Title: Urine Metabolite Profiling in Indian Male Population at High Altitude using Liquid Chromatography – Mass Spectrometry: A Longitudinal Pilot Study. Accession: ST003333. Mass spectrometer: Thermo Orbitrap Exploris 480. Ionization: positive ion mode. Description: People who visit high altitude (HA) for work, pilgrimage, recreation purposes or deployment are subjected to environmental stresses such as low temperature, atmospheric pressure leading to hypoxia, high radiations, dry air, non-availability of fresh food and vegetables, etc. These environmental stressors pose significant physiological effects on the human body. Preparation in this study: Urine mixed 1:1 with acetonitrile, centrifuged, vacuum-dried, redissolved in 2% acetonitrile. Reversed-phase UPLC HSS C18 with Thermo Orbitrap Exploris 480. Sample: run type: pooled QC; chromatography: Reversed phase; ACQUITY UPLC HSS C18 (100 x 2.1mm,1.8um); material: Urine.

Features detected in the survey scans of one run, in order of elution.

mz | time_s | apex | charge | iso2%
130.086 | 127 | 5.3e6 | 1 | -
248.059 | 127 | 4.3e6 | - | -
188.128 | 127 | 2.6e6 | - | -
394.135 | 127 | 2.1e6 | - | -
112.076 | 127 | 2.0e6 | - | -
160.097 | 128 | 1.9e7 | 1 | -
160.076 | 128 | 6.5e6 | 1 | -
265.086 | 128 | 3.6e6 | - | -
177.102 | 128 | 2.3e6 | - | -
186.076 | 128 | 2.2e6 | - | -
337.147 | 128 | 2.1e6 | - | -
282.145 | 128 | 2.0e6 | - | -
144.066 | 129 | 9.0e6 | - | -
152.032 | 129 | 7.7e6 | 1 | -
204.087 | 129 | 3.0e6 | 1 | 10
264.090 | 129 | 1.9e6 | - | -
202.071 | 130 | 5.8e6 | - | -
315.165 | 130 | 4.0e6 | 1 | -
180.102 | 130 | 1.9e6 | - | -
183.052 | 131 | 1.4e7 | 1 | -
112.039 | 131 | 1.1e7 | 1 | 26
178.053 | 131 | 6.4e6 | 1 | -
258.020 | 131 | 5.7e6 | 1 | -
160.043 | 131 | 3.9e6 | 1 | -
184.043 | 131 | 3.5e6 | - | -
202.054 | 131 | 3.1e6 | - | -
477.068 | 131 | 2.6e6 | 1 | -
150.091 | 131 | 2.6e6 | - | -
307.123 | 132 | 1.1e7 | 1 | -
376.093 | 132 | 5.1e6 | 1 | -
194.104 | 132 | 5.1e6 | - | -
461.103 | 132 | 4.8e6 | 1 | 11
151.076 | 132 | 4.1e6 | - | -
241.119 | 132 | 3.1e6 | - | -
158.081 | 132 | 2.3e6 | - | -
333.123 | 132 | 2.1e6 | - | -
142.032 | 132 | 1.9e6 | - | -
152.032 | 133 | 7.8e6 | - | -
334.114 | 133 | 3.9e6 | 1 | -
157.097 | 133 | 3.2e6 | - | -
239.101 | 133 | 2.5e6 | - | -
168.102 | 133 | 2.2e6 | - | -
266.106 | 133 | 2.1e6 | - | -
431.149 | 133 | 2.1e6 | - | -
240.135 | 133 | 2.1e6 | - | -
146.081 | 134 | 1.1e7 | - | -
510.148 | 134 | 3.4e6 | 1 | -
286.129 | 135 | 1.5e7 | 1 | -
199.108 | 135 | 7.5e6 | 1 | -
212.092 | 135 | 6.1e6 | 1 | -
195.065 | 135 | 2.4e6 | - | -
539.188 | 136 | 1.4e7 | 1 | -
129.055 | 136 | 1.0e7 | - | -
241.093 | 136 | 5.9e6 | - | -
366.059 | 137 | 1.1e7 | - | -
672.225 | 137 | 5.8e6 | - | -
152.075 | 137 | 2.7e6 | - | -
223.106 | 137 | 2.3e6 | - | -
123.092 | 137 | 2.3e6 | - | -
110.060 | 138 | 1.5e7 | - | -
510.209 | 138 | 7.0e6 | 1 | -
124.076 | 138 | 3.2e6 | - | -
389.155 | 138 | 3.2e6 | 1 | -
152.074 | 138 | 2.7e6 | - | -
201.124 | 138 | 2.7e6 | - | -
152.067 | 138 | 2.5e6 | - | -
271.202 | 139 | 5.5e6 | 1 | -
108.045 | 139 | 3.2e6 | - | -
152.068 | 139 | 2.6e6 | - | -
479.167 | 139 | 2.5e6 | 1 | -
226.373 | 139 | 2.0e6 | - | -
373.161 | 140 | 8.3e6 | 1 | -
677.181 | 140 | 7.0e6 | 1 | -
193.097 | 140 | 6.1e6 | - | -
389.133 | 140 | 5.1e6 | - | -
388.152 | 140 | 4.7e6 | - | -
224.067 | 140 | 4.5e6 | 1 | -
252.090 | 140 | 2.9e6 | - | -
105.034 | 140 | 2.8e6 | - | -
367.063 | 140 | 2.2e6 | - | -
673.229 | 140 | 2.0e6 | - | -
226.370 | 140 | 1.9e6 | - | -
242.078 | 141 | 1.7e7 | 1 | -
313.176 | 141 | 7.6e6 | 1 | -
180.066 | 141 | 3.9e6 | - | -
520.193 | 141 | 2.5e6 | 1 | -
110.060 | 142 | 1.3e7 | 1 | -
128.046 | 142 | 3.4e6 | - | -
254.150 | 143 | 7.5e6 | 1 | -
276.144 | 143 | 2.0e6 | - | -
121.072 | 144 | 7.7e6 | - | -
572.246 | 145 | 5.3e6 | 1 | -
454.183 | 146 | 4.4e6 | 1 | -
293.114 | 146 | 2.8e6 | 1 | -
334.161 | 146 | 2.2e6 | 1 | -
302.208 | 147 | 3.0e6 | 1 | -
159.077 | 147 | 2.6e6 | - | -
105.037 | 147 | 2.6e6 | - | -
612.179 | 148 | 4.5e6 | 1 | -
581.257 | 148 | 2.3e6 | 1 | -
260.150 | 148 | 2.0e6 | 1 | -
245.096 | 149 | 6.8e6 | 1 | 7
198.160 | 149 | 5.0e6 | - | -
204.066 | 149 | 2.3e6 | - | -
410.168 | 150 | 3.9e6 | - | -
285.083 | 151 | 1.0e7 | 1 | -
569.159 | 151 | 2.2e6 | 1 | -
241.119 | 151 | 2.0e6 | 1 | -
267.171 | 152 | 7.3e6 | 1 | -
190.108 | 152 | 5.0e6 | 1 | -
172.097 | 152 | 4.3e6 | 1 | -
177.103 | 152 | 2.3e6 | - | -
314.172 | 153 | 3.0e6 | 1 | -
266.070 | 153 | 2.9e6 | 1 | -
283.141 | 154 | 1.2e7 | 1 | -
301.140 | 154 | 3.1e6 | 1 | -
230.103 | 154 | 2.2e6 | 1 | -
112.039 | 154 | 2.0e6 | - | -
209.092 | 155 | 1.1e7 | - | -
244.062 | 155 | 6.1e6 | 1 | 6
154.050 | 155 | 3.1e6 | - | -
146.060 | 155 | 2.5e6 | - | -
173.165 | 155 | 2.2e6 | - | -
180.069 | 155 | 2.2e6 | - | -
320.092 | 155 | 2.0e6 | 1 | -
171.088 | 156 | 9.1e6 | 1 | -
199.083 | 156 | 6.0e6 | 1 | -
199.108 | 157 | 1.0e7 | 1 | -
166.073 | 157 | 7.8e6 | - | -
118.086 | 157 | 4.5e6 | 1 | -
285.145 | 157 | 4.2e6 | 1 | -
101.079 | 158 | 5.1e6 | - | -
154.050 | 158 | 4.6e6 | 1 | -
303.072 | 158 | 4.1e6 | 1 | -
190.144 | 158 | 2.6e6 | - | -
330.083 | 158 | 2.0e6 | - | -
311.128 | 158 | 1.9e6 | - | -
282.120 | 159 | 4.7e6 | 1 | -
209.092 | 160 | 1.6e7 | 1 | -
192.066 | 160 | 8.9e6 | 1 | -
297.109 | 161 | 1.6e7 | - | -
595.223 | 162 | 3.6e6 | 1 | -
320.098 | 162 | 2.5e6 | 1 | -
261.091 | 162 | 2.1e6 | - | -
120.081 | 163 | 1.2e7 | - | -
198.088 | 163 | 5.3e6 | 1 | -
173.129 | 164 | 1.4e7 | 1 | -
318.155 | 164 | 2.2e6 | - | -
249.091 | 165 | 3.8e6 | - | -
285.083 | 165 | 2.2e6 | - | -
248.023 | 166 | 2.0e7 | 1 | 4
168.066 | 166 | 1.3e7 | 1 | -
277.086 | 166 | 3.8e6 | 1 | -
103.054 | 166 | 2.4e6 | - | -
301.176 | 166 | 2.4e6 | 1 | -
204.087 | 166 | 2.1e6 | - | -
300.057 | 167 | 7.2e6 | 1 | 10
220.064 | 167 | 5.7e6 | 1 | 5
265.049 | 167 | 2.6e6 | 1 | -
465.137 | 168 | 1.3e7 | 1 | 10
578.181 | 168 | 8.4e6 | 1 | -
413.102 | 168 | 7.7e6 | 1 | 6
149.060 | 168 | 5.1e6 | 1 | -
221.059 | 168 | 1.9e6 | 1 | -
127.050 | 168 | 1.9e6 | - | -
262.093 | 169 | 3.4e6 | 1 | -
292.103 | 169 | 2.9e6 | 1 | -
131.049 | 169 | 2.5e6 | - | -
166.091 | 170 | 2.9e6 | - | -
160.097 | 170 | 2.1e6 | - | -
121.084 | 172 | 6.8e6 | 1 | -
558.240 | 172 | 3.5e6 | 1 | -
272.125 | 172 | 2.2e6 | - | -
537.155 | 172 | 2.1e6 | 1 | -
120.045 | 173 | 1.3e7 | - | -
180.066 | 173 | 3.5e6 | - | -
200.056 | 173 | 2.9e6 | 1 | -
254.139 | 174 | 9.6e6 | 1 | -
160.097 | 174 | 4.2e6 | - | -
169.061 | 174 | 4.0e6 | 1 | -
738.218 | 174 | 2.0e6 | 1 | -
245.150 | 175 | 1.6e7 | 1 | -
154.050 | 175 | 3.7e6 | 1 | -
367.156 | 175 | 2.4e6 | - | -
169.097 | 176 | 9.9e6 | 1 | -
211.072 | 176 | 7.4e6 | - | -
127.075 | 176 | 3.5e6 | 1 | -
211.108 | 177 | 1.1e7 | 1 | -
361.071 | 177 | 5.6e6 | 1 | -
264.090 | 177 | 3.4e6 | 1 | -
338.088 | 177 | 3.2e6 | 1 | -
136.040 | 177 | 2.8e6 | - | -
324.102 | 178 | 2.9e6 | 1 | -
185.079 | 178 | 2.3e6 | - | -
127.076 | 179 | 6.5e6 | 1 | -
302.160 | 179 | 3.9e6 | 1 | -
145.086 | 179 | 3.0e6 | 1 | -
210.076 | 179 | 1.9e6 | - | -
182.093 | 180 | 2.2e6 | - | -
113.060 | 180 | 2.2e6 | - | -
152.034 | 181 | 1.0e7 | 1 | -
124.039 | 181 | 9.3e6 | 1 | -
199.108 | 181 | 8.1e6 | - | -
192.027 | 181 | 2.9e6 | - | -
152.065 | 182 | 3.1e6 | - | -
389.133 | 183 | 2.3e6 | - | -
383.132 | 183 | 1.9e6 | - | -
199.108 | 184 | 1.3e7 | 1 | -
649.247 | 184 | 1.1e7 | 1 | 6
396.163 | 184 | 1.1e7 | 1 | -
128.046 | 184 | 2.9e6 | - | -
283.166 | 185 | 1.2e7 | 1 | -
305.086 | 185 | 4.0e6 | 1 | -
152.057 | 186 | 5.2e6 | 1 | -
209.092 | 186 | 4.6e6 | 1 | -
298.115 | 186 | 3.3e6 | 1 | -
152.059 | 186 | 2.0e6 | 1 | -
127.039 | 186 | 4.4e6 | - | -
261.091 | 187 | 2.8e6 | 1 | -
184.108 | 188 | 2.4e6 | 1 | -
436.187 | 188 | 2.2e6 | 1 | -
125.071 | 189 | 4.2e6 | 1 | -
129.055 | 189 | 3.7e6 | 1 | -
213.099 | 190 | 3.9e6 | 1 | -
212.056 | 190 | 3.8e6 | 1 | -
209.012 | 190 | 2.4e6 | - | -
185.104 | 190 | 2.2e6 | - | -
553.172 | 190 | 2.1e6 | 1 | -
256.118 | 191 | 1.5e7 | 1 | -
325.054 | 191 | 3.8e6 | 1 | -
262.165 | 191 | 2.5e6 | 1 | -
573.139 | 193 | 6.8e6 | 1 | 3
297.109 | 193 | 6.3e6 | - | -
217.119 | 194 | 1.3e7 | 1 | -
541.143 | 194 | 9.7e6 | 1 | 8
208.043 | 194 | 9.1e6 | 1 | 4
225.070 | 194 | 3.2e6 | - | -
182.027 | 194 | 3.1e6 | - | -
137.046 | 194 | 2.9e6 | - | -
140.017 | 194 | 2.7e6 | - | -
293.057 | 195 | 4.6e6 | 1 | -
254.049 | 195 | 3.5e6 | 1 | -
515.164 | 195 | 3.3e6 | 1 | -
319.066 | 196 | 5.4e6 | 1 | -
294.109 | 196 | 2.7e6 | 1 | -
143.034 | 196 | 1.9e6 | - | -
245.096 | 197 | 1.4e7 | 1 | 4
140.071 | 197 | 1.2e7 | 1 | -
181.097 | 197 | 7.4e6 | 1 | -
171.065 | 197 | 4.2e6 | 1 | -
180.063 | 197 | 2.8e6 | - | -
228.135 | 197 | 2.6e6 | - | -
204.087 | 197 | 2.4e6 | 1 | -
166.073 | 198 | 8.5e6 | - | -
364.125 | 198 | 7.0e6 | 1 | -
189.076 | 198 | 5.4e6 | 1 | -
278.070 | 198 | 3.6e6 | 1 | -
266.106 | 198 | 2.8e6 | - | -
182.079 | 198 | 2.4e6 | - | -
269.060 | 199 | 3.1e6 | 1 | -
162.022 | 199 | 2.3e6 | - | -
160.097 | 200 | 1.9e7 | 1 | -
142.086 | 200 | 5.2e6 | 1 | -
231.134 | 201 | 1.3e7 | 1 | -
178.090 | 201 | 9.2e6 | 1 | 5
103.131 | 201 | 3.4e6 | - | -
213.124 | 201 | 2.0e6 | - | -
166.073 | 202 | 1.9e7 | 1 | -
288.145 | 202 | 3.4e6 | 1 | -
267.134 | 202 | 2.3e6 | 1 | -
221.092 | 203 | 1.2e7 | 1 | -
249.054 | 203 | 9.7e6 | 1 | -
222.080 | 203 | 8.4e6 | - | -
762.175 | 203 | 4.9e6 | 1 | 13
212.103 | 204 | 7.9e6 | 1 | -
254.010 | 204 | 7.1e6 | - | -
153.074 | 204 | 6.5e6 | 1 | -
110.060 | 204 | 5.8e6 | 1 | -
180.066 | 204 | 3.2e6 | - | -
1010.222 | 204 | 2.6e6 | 1 | -
292.060 | 205 | 1.0e7 | 1 | 5
354.130 | 205 | 6.1e6 | - | -
169.036 | 205 | 3.6e6 | - | -
234.024 | 206 | 6.0e6 | - | -
237.087 | 206 | 4.4e6 | 1 | -
274.165 | 207 | 1.3e7 | 1 | -
532.099 | 207 | 2.5e6 | 1 | -
266.081 | 207 | 2.3e6 | - | -
745.148 | 207 | 2.1e6 | - | -
372.177 | 208 | 3.9e6 | 1 | -
375.225 | 208 | 2.9e6 | 1 | -
301.078 | 208 | 2.7e6 | 1 | -
247.075 | 209 | 2.8e6 | 1 | -
108.045 | 209 | 2.1e6 | - | -
396.151 | 210 | 4.2e6 | 1 | -
112.051 | 212 | 7.3e6 | - | -
517.124 | 212 | 2.3e6 | 1 | -
180.066 | 213 | 3.2e6 | - | -
269.114 | 213 | 2.6e6 | - | -
263.139 | 213 | 2.5e6 | 1 | -
236.059 | 213 | 1.9e6 | - | -
227.103 | 214 | 4.4e6 | - | -
287.088 | 214 | 2.1e6 | 1 | -
230.139 | 215 | 5.4e6 | 1 | -
261.145 | 216 | 5.4e6 | 1 | -
262.165 | 216 | 4.4e6 | - | -
384.189 | 216 | 3.3e6 | 1 | -
276.018 | 216 | 2.9e6 | - | -
293.150 | 216 | 2.4e6 | 1 | -
177.139 | 216 | 2.3e6 | - | -
334.107 | 217 | 2.2e6 | 1 | -
145.086 | 218 | 8.2e6 | 1 | -
243.171 | 218 | 3.9e6 | 1 | -
288.145 | 218 | 3.2e6 | - | -
164.038 | 218 | 2.1e6 | - | -
182.118 | 218 | 1.9e6 | - | -
374.139 | 218 | 1.9e6 | 1 | -
137.046 | 219 | 1.2e7 | 1 | -
274.165 | 219 | 7.4e6 | 1 | -
209.092 | 219 | 7.4e6 | 1 | -
127.076 | 219 | 2.8e6 | - | -
214.035 | 219 | 2.0e6 | - | -
639.220 | 219 | 2.0e6 | - | -
205.119 | 219 | 1.9e6 | - | -
251.078 | 220 | 1.7e7 | 1 | -
221.092 | 220 | 1.4e7 | 1 | -
453.199 | 220 | 1.2e7 | 1 | -
158.081 | 220 | 7.6e6 | - | -
477.174 | 220 | 3.4e6 | 1 | -
249.085 | 220 | 2.7e6 | 1 | -
320.182 | 220 | 2.5e6 | - | -
378.167 | 220 | 2.2e6 | 1 | -
238.071 | 220 | 6.4e6 | 1 | -
452.177 | 220 | 3.6e6 | 1 | -
277.080 | 220 | 3.3e6 | - | -
109.029 | 220 | 3.0e6 | - | -
180.066 | 220 | 2.6e6 | - | -
237.087 | 220 | 2.4e6 | - | -
481.194 | 220 | 2.3e6 | 1 | -
244.130 | 220 | 2.2e6 | - | -
268.105 | 220 | 2.1e6 | - | -
125.107 | 220 | 2.1e6 | - | -
246.145 | 220 | 1.9e6 | - | -
276.181 | 221 | 6.0e6 | 1 | -
628.609 | 221 | 3.6e6 | 3 | -
375.225 | 221 | 3.5e6 | 1 | -
283.141 | 221 | 2.1e6 | - | -
223.108 | 221 | 1.9e6 | - | -
218.139 | 222 | 8.6e6 | 1 | -
200.128 | 222 | 7.8e6 | 1 | -
170.118 | 222 | 2.1e6 | - | -
460.193 | 222 | 2.0e6 | - | -
446.214 | 222 | 2.0e6 | 1 | -
256.080 | 222 | 1.9e6 | - | -
216.087 | 223 | 9.5e6 | 1 | -
198.076 | 223 | 8.5e6 | 1 | -
202.108 | 223 | 7.6e6 | 1 | -
242.100 | 223 | 5.1e6 | - | -
207.051 | 223 | 4.8e6 | - | -
305.087 | 223 | 4.0e6 | 1 | -
184.097 | 223 | 3.5e6 | - | -
129.055 | 223 | 3.5e6 | - | -
143.053 | 223 | 2.4e6 | - | -
311.124 | 224 | 4.1e6 | 1 | -
161.092 | 224 | 2.9e6 | - | -
183.113 | 224 | 2.3e6 | - | -
118.086 | 225 | 7.2e6 | 1 | -
394.173 | 225 | 2.3e6 | - | -
561.220 | 225 | 2.2e6 | 1 | -
110.060 | 226 | 1.1e7 | 1 | -
303.096 | 226 | 6.6e6 | 1 | -
264.087 | 226 | 6.4e6 | 1 | -
197.067 | 226 | 5.8e6 | 1 | -
263.103 | 226 | 4.5e6 | 1 | -
265.075 | 226 | 3.2e6 | - | -
546.585 | 226 | 3.1e6 | 3 | -
180.066 | 226 | 2.6e6 | - | -
107.050 | 226 | 2.3e6 | - | -
194.104 | 227 | 1.5e7 | - | -
531.183 | 227 | 1.2e7 | 1 | 5
130.050 | 227 | 8.3e6 | - | -
470.178 | 227 | 3.6e6 | 1 | -
196.097 | 227 | 3.5e6 | 1 | -
527.236 | 227 | 2.3e6 | - | -
334.187 | 227 | 2.2e6 | - | -
331.096 | 228 | 7.9e6 | 1 | -
438.188 | 228 | 4.2e6 | 1 | -
256.118 | 228 | 3.4e6 | - | -
195.123 | 228 | 2.6e6 | - | -
580.264 | 228 | 2.5e6 | 3 | -
542.249 | 228 | 2.1e6 | 3 | -
301.104 | 228 | 2.1e6 | 1 | -
812.870 | 228 | 1.9e6 | 2 | -
247.129 | 229 | 1.8e7 | 1 | -
362.109 | 229 | 4.1e6 | 1 | -
155.082 | 229 | 2.9e6 | - | -
253.119 | 229 | 2.5e6 | - | -
183.077 | 229 | 2.2e6 | - | -
460.098 | 229 | 2.2e6 | - | -
279.098 | 229 | 2.1e6 | - | -
